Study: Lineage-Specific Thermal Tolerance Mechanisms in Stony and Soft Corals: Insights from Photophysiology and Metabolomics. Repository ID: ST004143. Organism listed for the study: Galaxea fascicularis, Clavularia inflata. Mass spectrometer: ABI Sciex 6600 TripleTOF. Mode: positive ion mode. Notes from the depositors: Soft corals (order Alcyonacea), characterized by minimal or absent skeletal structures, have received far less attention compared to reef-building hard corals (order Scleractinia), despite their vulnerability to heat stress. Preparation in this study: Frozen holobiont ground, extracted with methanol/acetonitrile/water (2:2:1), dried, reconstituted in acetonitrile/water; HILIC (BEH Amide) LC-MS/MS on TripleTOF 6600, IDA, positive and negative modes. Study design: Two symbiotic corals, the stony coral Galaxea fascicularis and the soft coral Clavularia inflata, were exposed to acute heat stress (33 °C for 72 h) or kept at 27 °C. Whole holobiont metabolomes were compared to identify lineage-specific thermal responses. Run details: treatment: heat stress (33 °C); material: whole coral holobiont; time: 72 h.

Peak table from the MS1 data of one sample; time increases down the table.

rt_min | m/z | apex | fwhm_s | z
3.03 | 712.068 | 2.4e6 | 9 | -
3.03 | 338.050 | 2.0e6 | 12 | -
3.03 | 553.059 | 1.8e6 | 14 | -
3.03 | 509.297 | 1.5e6 | 3 | -
3.03 | 552.061 | 1.5e6 | 10 | -
3.03 | 597.341 | 1.1e6 | 5 | -
3.04 | 474.379 | 1.0e7 | 3 | -
3.04 | 464.337 | 9.2e6 | 4 | 1
3.04 | 550.373 | 2.9e6 | 3 | -
3.04 | 553.258 | 1.7e6 | 5 | -
3.06 | 713.067 | 2.9e6 | 23 | 1
3.06 | 102.128 | 2.7e6 | 5 | -
3.06 | 939.509 | 2.1e6 | 3 | 1
3.06 | 472.363 | 1.7e6 | 3 | -
3.06 | 426.322 | 1.5e6 | 5 | -
3.06 | 179.041 | 1.4e6 | 22 | -
3.07 | 480.345 | 7.8e6 | 3 | 1
3.07 | 516.390 | 5.2e6 | 3 | 1
3.07 | 342.264 | 5.0e6 | 3 | 1
3.08 | 299.160 | 7.9e6 | 3 | -
3.08 | 504.390 | 2.1e6 | 3 | 1
3.08 | 462.322 | 1.8e6 | 3 | 1
3.08 | 281.190 | 1.4e6 | 5 | -
3.08 | 313.180 | 1.3e6 | 5 | -
3.08 | 253.195 | 1.3e6 | 7 | -
3.08 | 269.190 | 1.1e6 | 5 | -
3.08 | 171.117 | 9.3e5 | 6 | -
3.08 | 229.120 | 8.8e5 | 28 | -
3.08 | 169.101 | 8.7e5 | 7 | -
3.08 | 331.190 | 8.3e5 | 5 | -
3.08 | 295.169 | 8.3e5 | 5 | -
3.09 | 514.374 | 1.0e7 | 3 | 1
3.09 | 493.237 | 4.7e6 | 4 | 1
3.09 | 175.060 | 3.7e6 | 3 | -
3.09 | 85.029 | 2.6e6 | 4 | -
3.09 | 117.055 | 1.7e6 | 3 | -
3.09 | 522.342 | 1.4e6 | 3 | -
3.09 | 475.227 | 1.3e6 | 3 | -
3.09 | 161.044 | 1.1e6 | 3 | -
3.09 | 312.326 | 9.3e5 | 4 | -
3.09 | 875.071 | 9.0e5 | 5 | 1
3.09 | 448.320 | 8.7e5 | 3 | -
3.09 | 215.053 | 8.4e5 | 3 | -
3.10 | 294.316 | 2.9e6 | 3 | -
3.10 | 488.312 | 2.8e6 | 4 | 1
3.10 | 524.276 | 1.8e6 | 5 | 1
3.11 | 446.348 | 3.5e6 | 3 | 1
3.11 | 797.625 | 1.3e6 | 5 | -
3.11 | 872.605 | 1.0e6 | 5 | -
3.12 | 452.314 | 6.9e6 | 3 | 1
3.12 | 340.248 | 4.6e6 | 3 | 1
3.12 | 144.982 | 4.5e6 | 29 | -
3.12 | 512.359 | 3.8e6 | 4 | 1
3.12 | 442.354 | 1.4e6 | 4 | -
3.12 | 654.568 | 1.2e6 | 7 | -
3.12 | 626.536 | 1.1e6 | 7 | -
3.12 | 668.583 | 1.1e6 | 9 | 1
3.12 | 802.611 | 9.2e5 | 4 | -
3.12 | 640.552 | 8.9e5 | 7 | -
3.13 | 510.343 | 7.3e6 | 3 | 1
3.13 | 126.078 | 6.0e6 | 52 | -
3.13 | 544.340 | 5.1e6 | 3 | 1
3.13 | 129.066 | 2.2e6 | 42 | -
3.13 | 488.358 | 1.3e6 | 4 | -
3.13 | 189.114 | 1.1e6 | 87 | -
3.13 | 422.236 | 9.5e5 | 13 | -
3.14 | 269.108 | 1.3e6 | 5 | -
3.14 | 250.907 | 1.3e6 | 4 | -
3.14 | 127.073 | 1.3e6 | 36 | -
3.14 | 252.904 | 1.3e6 | 5 | -
3.15 | 124.024 | 1.1e7 | 3 | -
3.15 | 576.354 | 7.2e6 | 5 | 1
3.15 | 141.006 | 3.7e6 | 12 | -
3.15 | 275.074 | 1.9e6 | 16 | -
3.15 | 438.298 | 1.8e6 | 3 | -
3.15 | 305.719 | 1.6e6 | 3 | -
3.15 | 159.017 | 1.3e6 | 7 | -
3.15 | 174.077 | 1.2e6 | 115 | -
3.15 | 440.338 | 1.0e6 | 4 | 1
3.15 | 178.109 | 9.7e5 | 48 | -
3.17 | 610.432 | 4.3e6 | 3 | 1
3.17 | 542.325 | 2.4e6 | 3 | 1
3.17 | 444.369 | 2.2e6 | 7 | 1
3.17 | 538.424 | 1.3e6 | 3 | -
3.17 | 522.357 | 1.1e6 | 3 | -
3.18 | 316.248 | 1.2e7 | 3 | 1
3.18 | 524.408 | 2.8e6 | 3 | 1
3.18 | 462.342 | 2.5e6 | 3 | 1
3.18 | 430.353 | 1.4e6 | 5 | 1
3.18 | 532.509 | 1.4e6 | 5 | -
3.18 | 438.321 | 1.3e6 | 5 | -
3.18 | 166.098 | 9.7e5 | 46 | -
3.19 | 83.061 | 8.3e6 | 48 | 1
3.19 | 299.160 | 2.9e6 | 5 | 1
3.19 | 480.331 | 1.6e6 | 4 | 1
3.19 | 137.082 | 1.3e6 | 49 | -
3.19 | 657.533 | 1.3e6 | 4 | -
3.19 | 159.067 | 1.1e6 | 79 | -
3.19 | 214.109 | 1.1e6 | 44 | -
3.20 | 518.494 | 1.2e7 | 4 | 1
3.20 | 95.061 | 3.3e6 | 49 | -
3.20 | 516.309 | 1.6e6 | 3 | -
3.20 | 166.072 | 1.5e6 | 7 | -
3.20 | 665.500 | 1.4e6 | 3 | -
3.20 | 216.124 | 1.3e6 | 6 | -
3.20 | 152.082 | 9.4e5 | 48 | -
3.21 | 431.338 | 1.2e7 | 3 | 1
3.21 | 643.518 | 1.0e7 | 4 | 1
3.21 | 428.337 | 9.2e6 | 3 | 1
3.21 | 522.392 | 6.7e6 | 3 | 1
3.21 | 532.374 | 4.1e6 | 3 | 1
3.21 | 496.341 | 3.9e6 | 3 | 1
3.21 | 126.066 | 3.0e6 | 5 | -
3.21 | 625.507 | 2.8e6 | 4 | 1
3.21 | 592.383 | 2.5e6 | 3 | 1
3.21 | 500.483 | 2.2e6 | 4 | -
3.21 | 156.150 | 1.9e6 | 15 | -
3.21 | 504.478 | 1.4e6 | 4 | -
3.21 | 101.107 | 1.2e6 | 18 | -
3.21 | 478.366 | 9.0e5 | 3 | -
3.22 | 180.102 | 6.7e6 | 3 | -
3.22 | 416.337 | 6.3e6 | 5 | 1
3.22 | 198.124 | 3.2e6 | 4 | -
3.22 | 187.098 | 1.5e6 | 85 | -
3.22 | 186.077 | 1.3e6 | 71 | -
3.22 | 629.502 | 1.2e6 | 4 | -
3.22 | 695.326 | 1.0e6 | 8 | 1
3.23 | 99.055 | 6.6e6 | 48 | -
3.23 | 628.443 | 3.8e6 | 3 | 1
3.23 | 99.067 | 1.4e6 | 77 | -
3.23 | 175.079 | 1.2e6 | 3 | -
3.23 | 81.045 | 1.1e6 | 45 | -
3.23 | 361.274 | 1.1e6 | 3 | -
3.23 | 518.359 | 9.4e5 | 4 | -
3.23 | 464.351 | 8.6e5 | 3 | -
3.23 | 415.158 | 8.2e5 | 4 | -
3.24 | 489.344 | 1.1e7 | 4 | 1
3.24 | 582.401 | 6.8e6 | 4 | 1
3.24 | 206.102 | 6.3e6 | 5 | 1
3.24 | 412.306 | 3.8e6 | 6 | 1
3.24 | 508.377 | 1.1e6 | 4 | -
3.24 | 177.051 | 1.0e6 | 3 | -
3.24 | 180.113 | 8.5e5 | 35 | -
3.25 | 450.335 | 1.0e7 | 3 | 1
3.25 | 414.322 | 3.9e6 | 4 | 1
3.25 | 432.324 | 3.8e6 | 3 | -
3.25 | 194.118 | 2.0e6 | 4 | -
3.25 | 538.374 | 1.8e6 | 6 | 1
3.26 | 100.112 | 9.6e6 | 7 | 1
3.26 | 158.118 | 1.8e6 | 4 | -
3.26 | 480.309 | 1.7e6 | 4 | -
3.26 | 462.322 | 1.3e6 | 4 | -
3.26 | 116.107 | 1.2e6 | 5 | -
3.26 | 564.352 | 8.7e5 | 3 | -
3.28 | 266.212 | 1.7e6 | 5 | -
3.28 | 171.113 | 1.1e6 | 3 | -
3.28 | 494.362 | 9.4e5 | 3 | -
3.29 | 410.290 | 3.2e6 | 5 | 1
3.29 | 126.103 | 8.4e5 | 40 | -
3.30 | 429.267 | 1.6e6 | 4 | -
3.30 | 454.294 | 1.4e6 | 3 | -
3.30 | 441.405 | 1.2e6 | 3 | -
3.30 | 182.027 | 9.0e5 | 3 | -
3.30 | 608.344 | 8.4e5 | 10 | -
3.31 | 132.102 | 9.5e6 | 4 | -
3.31 | 74.097 | 2.9e6 | 44 | -
3.31 | 400.306 | 2.9e6 | 4 | 1
3.31 | 144.081 | 2.0e6 | 3 | -
3.31 | 560.342 | 1.0e6 | 3 | -
3.32 | 427.390 | 1.1e7 | 3 | 1
3.32 | 600.411 | 4.4e6 | 3 | 1
3.32 | 454.330 | 2.0e6 | 3 | -
3.32 | 673.529 | 2.0e6 | 4 | 1
3.32 | 256.166 | 1.9e6 | 4 | -
3.32 | 548.504 | 1.6e6 | 3 | 1
3.32 | 118.086 | 9.2e5 | 5 | -
3.32 | 609.310 | 8.4e5 | 6 | -
3.33 | 178.134 | 9.8e6 | 3 | 1
3.33 | 594.364 | 8.4e6 | 6 | 1
3.33 | 349.285 | 2.4e6 | 5 | 1
3.33 | 554.369 | 1.1e6 | 3 | -
3.33 | 98.060 | 8.5e5 | 36 | -
3.33 | 155.082 | 8.5e5 | 7 | -
3.34 | 141.102 | 7.7e6 | 6 | 1
3.34 | 659.513 | 5.1e6 | 4 | 1
3.34 | 413.374 | 4.0e6 | 3 | -
3.34 | 534.489 | 3.8e6 | 4 | 1
3.34 | 201.088 | 1.7e6 | 29 | -
3.34 | 415.158 | 1.5e6 | 4 | -
3.34 | 641.503 | 1.1e6 | 3 | -
3.34 | 516.478 | 9.4e5 | 3 | -
3.35 | 166.087 | 1.9e6 | 4 | -
3.35 | 508.291 | 1.6e6 | 3 | -
3.35 | 401.290 | 1.1e6 | 3 | -
3.36 | 413.272 | 1.6e6 | 3 | -
3.36 | 115.123 | 1.4e6 | 13 | -
3.36 | 201.114 | 9.3e5 | 47 | -
3.38 | 399.358 | 1.0e7 | 3 | 1
3.38 | 402.322 | 2.3e6 | 7 | 1
3.39 | 386.290 | 8.0e6 | 3 | 1
3.39 | 388.306 | 6.8e6 | 3 | 1
3.39 | 447.333 | 5.4e6 | 3 | 1
3.39 | 258.145 | 3.8e6 | 5 | -
3.39 | 100.051 | 2.9e6 | 163 | -
3.39 | 174.113 | 2.0e6 | 4 | -
3.39 | 240.035 | 1.6e6 | 9 | -
3.39 | 482.324 | 9.3e5 | 5 | -
3.40 | 88.112 | 1.2e7 | 3 | -
3.40 | 174.149 | 3.9e6 | 4 | -
3.40 | 398.290 | 3.6e6 | 4 | 1
3.40 | 592.349 | 3.0e6 | 4 | 1
3.40 | 224.040 | 1.2e6 | 3 | -
3.40 | 256.013 | 1.2e6 | 9 | -
3.40 | 130.050 | 9.9e5 | 11 | -
3.40 | 240.018 | 9.2e5 | 3 | -
3.40 | 397.241 | 8.9e5 | 5 | -
3.41 | 968.659 | 2.9e6 | 4 | 1
3.41 | 954.644 | 1.1e6 | 3 | -
3.42 | 384.275 | 5.5e6 | 3 | 1
3.42 | 436.215 | 2.9e6 | 9 | 1
3.42 | 382.343 | 2.4e6 | 3 | 1
3.42 | 496.237 | 1.6e6 | 10 | -
3.42 | 198.975 | 9.9e5 | 5 | -
3.42 | 200.973 | 9.1e5 | 5 | -
3.43 | 940.628 | 2.9e6 | 3 | 1
3.43 | 382.259 | 2.1e6 | 3 | 1
3.43 | 459.261 | 1.3e6 | 4 | -
3.44 | 256.166 | 8.7e6 | 3 | 1
3.44 | 434.340 | 5.2e6 | 3 | 1
3.44 | 468.822 | 2.8e6 | 5 | 2
3.44 | 103.050 | 1.0e6 | 63 | -
3.44 | 239.139 | 9.9e5 | 3 | -
3.44 | 452.350 | 9.0e5 | 3 | -
3.45 | 482.348 | 1.9e6 | 10 | 1
3.45 | 232.039 | 1.1e6 | 3 | -
3.45 | 400.342 | 9.8e5 | 3 | -
3.46 | 160.108 | 2.4e6 | 3 | -
3.46 | 745.330 | 1.9e6 | 6 | 1
3.46 | 218.150 | 1.3e6 | 3 | -
3.46 | 420.324 | 1.1e6 | 3 | -
3.49 | 192.105 | 8.7e6 | 4 | 1
3.49 | 455.189 | 5.5e6 | 3 | 1
3.49 | 739.474 | 3.7e6 | 4 | 2
3.49 | 250.080 | 2.7e6 | 4 | -
3.49 | 460.824 | 1.1e6 | 6 | 2
3.49 | 228.098 | 1.1e6 | 5 | -
3.49 | 266.054 | 1.0e6 | 7 | -
3.49 | 750.462 | 1.0e6 | 3 | 2
3.49 | 133.032 | 8.9e5 | 3 | -
3.50 | 242.150 | 1.5e6 | 4 | -
3.50 | 403.284 | 1.0e6 | 3 | -
3.50 | 406.308 | 8.5e5 | 3 | -
3.51 | 152.071 | 4.2e6 | 5 | -
3.51 | 372.275 | 1.1e6 | 10 | -
3.51 | 674.427 | 8.4e5 | 3 | -
3.53 | 452.809 | 2.9e6 | 7 | 2
3.53 | 101.107 | 9.7e5 | 19 | -
3.54 | 666.456 | 3.6e6 | 3 | 2
3.55 | 444.811 | 2.7e6 | 6 | 2
3.55 | 723.356 | 2.2e6 | 3 | -
3.55 | 377.269 | 1.2e6 | 3 | -
3.55 | 677.446 | 1.2e6 | 3 | 2
3.55 | 102.055 | 1.0e6 | 12 | -
3.55 | 97.040 | 8.6e5 | 76 | -
3.55 | 610.359 | 8.5e5 | 16 | 1
3.56 | 177.066 | 3.9e6 | 44 | -
3.56 | 220.013 | 3.1e6 | 5 | 1
3.56 | 235.990 | 2.3e6 | 5 | -
3.56 | 261.039 | 2.0e6 | 5 | -
3.56 | 428.301 | 1.7e6 | 5 | -
3.56 | 334.995 | 1.5e6 | 3 | -
3.56 | 238.023 | 1.3e6 | 5 | -
3.56 | 356.977 | 8.9e5 | 3 | -
3.56 | 260.989 | 8.4e5 | 4 | -
3.57 | 116.107 | 7.0e6 | 4 | -
3.57 | 456.260 | 1.9e6 | 4 | -
3.57 | 200.093 | 1.2e6 | 73 | -
3.57 | 701.373 | 9.6e5 | 3 | -
3.57 | 317.981 | 9.1e5 | 4 | -
3.59 | 471.416 | 2.2e6 | 3 | -
3.59 | 360.275 | 1.8e6 | 3 | -
3.59 | 159.092 | 1.6e6 | 5 | -
3.59 | 677.372 | 1.2e6 | 5 | 1
3.59 | 172.108 | 9.7e5 | 6 | -
3.60 | 101.060 | 3.8e6 | 3 | -
3.60 | 382.343 | 2.6e6 | 5 | 1
3.60 | 128.082 | 1.0e6 | 7 | -
3.60 | 600.411 | 9.6e5 | 3 | -
3.61 | 349.237 | 5.5e6 | 3 | 1
3.61 | 690.370 | 2.7e6 | 3 | 1
3.61 | 257.190 | 1.8e6 | 3 | -
3.61 | 469.400 | 1.3e6 | 3 | -
3.61 | 353.270 | 1.3e6 | 3 | -
3.61 | 261.221 | 9.0e5 | 3 | -
3.62 | 695.325 | 8.0e6 | 4 | 1
3.62 | 457.400 | 7.0e6 | 3 | 1
3.62 | 692.386 | 5.5e6 | 3 | 1
3.62 | 175.071 | 5.1e6 | 9 | 1
3.62 | 259.206 | 3.4e6 | 3 | 1
3.62 | 241.195 | 1.6e6 | 3 | -
3.62 | 711.298 | 1.0e6 | 3 | -
3.62 | 333.242 | 9.0e5 | 4 | -
3.62 | 272.106 | 8.3e5 | 3 | -
3.63 | 566.382 | 1.0e7 | 3 | 1
3.63 | 594.364 | 3.9e6 | 3 | 1
3.63 | 467.385 | 2.5e6 | 3 | -
3.63 | 231.048 | 2.5e6 | 4 | -
3.63 | 713.314 | 2.0e6 | 3 | -
3.63 | 214.053 | 1.4e6 | 4 | -
3.63 | 203.103 | 8.4e5 | 32 | -
3.64 | 425.374 | 7.9e6 | 3 | 1
3.64 | 258.145 | 7.5e6 | 6 | 1
3.64 | 525.375 | 4.1e6 | 3 | 1
3.64 | 199.071 | 2.1e6 | 6 | 1
3.64 | 407.363 | 1.7e6 | 3 | -
3.64 | 135.015 | 9.8e5 | 5 | -
3.64 | 541.353 | 8.5e5 | 3 | -
3.66 | 441.369 | 3.7e6 | 3 | 1
3.66 | 552.366 | 2.5e6 | 3 | 1
3.66 | 118.086 | 1.2e6 | 8 | -
3.66 | 180.102 | 1.1e6 | 5 | -
3.66 | 183.076 | 9.1e5 | 15 | -
3.67 | 176.128 | 1.0e7 | 4 | 1
3.67 | 198.080 | 5.9e6 | 6 | 1
3.67 | 160.097 | 3.8e6 | 15 | -
3.67 | 225.123 | 1.8e6 | 5 | -
3.67 | 411.358 | 1.5e6 | 3 | -
3.68 | 464.358 | 1.0e7 | 3 | 1
3.68 | 209.084 | 3.6e6 | 3 | -
3.68 | 538.351 | 3.2e6 | 3 | -
3.70 | 275.061 | 3.0e6 | 5 | 1
3.70 | 158.129 | 1.4e6 | 12 | -
3.70 | 297.043 | 9.3e5 | 4 | -
3.70 | 291.039 | 8.1e5 | 4 | -
3.71 | 160.037 | 3.9e6 | 4 | -
3.71 | 94.065 | 2.1e6 | 5 | -
3.71 | 85.029 | 2.1e6 | 5 | -
3.71 | 96.045 | 1.2e6 | 46 | -
3.71 | 196.108 | 1.1e6 | 4 | -
3.71 | 116.047 | 1.1e6 | 3 | -
3.71 | 218.118 | 9.7e5 | 5 | -
3.71 | 176.011 | 8.3e5 | 4 | -
3.72 | 397.343 | 6.2e6 | 3 | 1
3.72 | 497.344 | 3.7e6 | 3 | 1
3.72 | 437.335 | 1.9e6 | 3 | -
3.72 | 379.332 | 1.5e6 | 3 | -
3.72 | 209.092 | 1.2e6 | 4 | -
3.72 | 201.160 | 1.1e6 | 3 | -
3.72 | 291.070 | 1.1e6 | 10 | -
3.72 | 398.327 | 1.1e6 | 3 | -
3.73 | 172.097 | 1.1e7 | 4 | 1
3.73 | 190.123 | 2.1e6 | 3 | -
3.73 | 207.149 | 1.6e6 | 3 | -
3.74 | 337.095 | 5.7e6 | 7 | 1
3.74 | 158.092 | 2.0e6 | 6 | -
3.74 | 166.055 | 1.4e6 | 7 | -
3.74 | 413.338 | 1.2e6 | 3 | -
3.75 | 401.337 | 1.1e7 | 3 | 1
3.75 | 190.108 | 3.5e6 | 4 | -
3.76 | 121.065 | 7.9e6 | 4 | -
3.76 | 137.046 | 3.2e6 | 11 | -
3.76 | 451.175 | 1.8e6 | 3 | -
3.76 | 383.145 | 8.9e5 | 9 | -
3.76 | 138.091 | 8.3e5 | 5 | -
3.78 | 162.113 | 4.5e6 | 3 | -
3.78 | 162.058 | 2.8e6 | 3 | 1
3.78 | 402.285 | 1.7e6 | 3 | -
3.78 | 132.066 | 1.1e6 | 24 | -
3.80 | 152.057 | 6.5e6 | 4 | -
3.80 | 174.039 | 1.5e6 | 3 | -
3.80 | 304.132 | 1.4e6 | 5 | -
3.80 | 859.414 | 9.4e5 | 5 | 1
3.81 | 98.975 | 8.8e6 | 40 | -
3.81 | 100.112 | 4.4e6 | 7 | -
3.81 | 250.166 | 1.7e6 | 3 | -
3.81 | 182.115 | 1.0e6 | 3 | -
3.82 | 204.102 | 8.2e5 | 4 | -
3.83 | 406.716 | 1.7e6 | 3 | -
3.83 | 407.715 | 1.5e6 | 5 | -
3.83 | 400.270 | 1.4e6 | 3 | -
3.83 | 168.077 | 1.1e6 | 6 | -
3.84 | 166.055 | 2.0e6 | 13 | -
3.85 | 184.064 | 8.5e6 | 5 | 1
3.85 | 103.039 | 3.5e6 | 4 | -
3.85 | 113.060 | 3.3e6 | 4 | -
3.85 | 99.044 | 1.9e6 | 4 | -
3.85 | 71.013 | 1.7e6 | 4 | -
3.85 | 206.046 | 9.6e5 | 5 | -
3.86 | 366.194 | 4.0e6 | 3 | -
3.86 | 188.128 | 3.1e6 | 3 | -
3.86 | 265.155 | 2.6e6 | 4 | -
3.86 | 304.176 | 1.3e6 | 3 | -
3.86 | 297.129 | 1.1e6 | 3 | -
3.86 | 274.113 | 9.7e5 | 3 | -
3.87 | 175.110 | 4.4e6 | 5 | -
3.87 | 212.068 | 4.1e6 | 4 | -
3.87 | 256.103 | 3.9e6 | 4 | -
3.87 | 252.232 | 3.4e6 | 9 | 1
3.87 | 272.080 | 2.7e6 | 4 | -
3.87 | 232.165 | 1.0e6 | 3 | -
